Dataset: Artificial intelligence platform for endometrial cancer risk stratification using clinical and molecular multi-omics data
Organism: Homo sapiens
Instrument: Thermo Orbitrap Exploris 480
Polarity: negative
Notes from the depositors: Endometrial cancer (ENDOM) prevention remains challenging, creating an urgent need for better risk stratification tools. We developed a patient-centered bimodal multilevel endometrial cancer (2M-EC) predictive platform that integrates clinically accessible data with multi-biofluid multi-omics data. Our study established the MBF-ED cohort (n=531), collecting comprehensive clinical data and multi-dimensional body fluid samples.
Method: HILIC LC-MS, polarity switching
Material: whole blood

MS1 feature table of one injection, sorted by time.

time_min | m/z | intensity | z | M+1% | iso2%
3.60 | 529.289 | 7.3e5 | - | - | -
3.60 | 630.376 | 5.6e5 | - | - | -
3.61 | 1049.682 | 2.9e6 | - | - | -
3.61 | 112.052 | 1.6e6 | - | - | -
3.61 | 608.392 | 1.4e6 | - | - | -
3.61 | 598.372 | 1.3e6 | - | - | -
3.62 | 626.346 | 5.8e6 | 1 | 35 | 28
3.62 | 462.299 | 3.7e6 | 1 | 27 | -
3.62 | 580.297 | 3.3e6 | - | - | -
3.62 | 73.029 | 1.6e6 | - | - | -
3.62 | 522.355 | 8.8e5 | - | - | -
3.63 | 285.207 | 3.1e6 | - | - | -
3.63 | 101.024 | 1.8e6 | - | - | -
3.63 | 606.377 | 1.5e6 | - | - | -
3.63 | 305.249 | 1.4e6 | - | - | -
3.63 | 171.139 | 9.0e5 | - | - | -
3.63 | 612.388 | 7.4e5 | - | - | -
3.64 | 604.361 | 7.1e6 | 1 | 38 | -
3.64 | 501.282 | 6.0e6 | - | - | -
3.64 | 1081.692 | 2.3e6 | - | - | -
3.64 | 532.340 | 2.0e6 | - | - | -
3.64 | 1103.724 | 1.7e6 | 1 | 57 | -
3.64 | 523.304 | 1.6e6 | - | - | -
3.64 | 1105.738 | 1.3e6 | - | - | -
3.64 | 516.286 | 1.0e6 | - | - | -
3.64 | 760.439 | 8.1e5 | - | - | -
3.64 | 585.354 | 8.1e5 | - | - | -
3.64 | 861.547 | 7.7e5 | - | - | -
3.64 | 138.056 | 7.0e5 | - | - | -
3.65 | 494.325 | 8.2e6 | 1 | 32 | -
3.65 | 436.283 | 7.4e6 | 1 | 20 | -
3.65 | 568.362 | 6.3e6 | - | - | -
3.65 | 321.136 | 2.9e6 | 1 | 17 | -
3.65 | 1079.670 | 2.0e6 | - | - | -
3.65 | 544.317 | 1.8e6 | - | - | -
3.65 | 999.640 | 1.5e6 | - | - | -
3.65 | 600.330 | 1.3e6 | - | - | -
3.65 | 521.288 | 1.2e6 | - | - | -
3.65 | 498.261 | 1.1e6 | - | - | -
3.65 | 762.456 | 1.0e6 | - | - | -
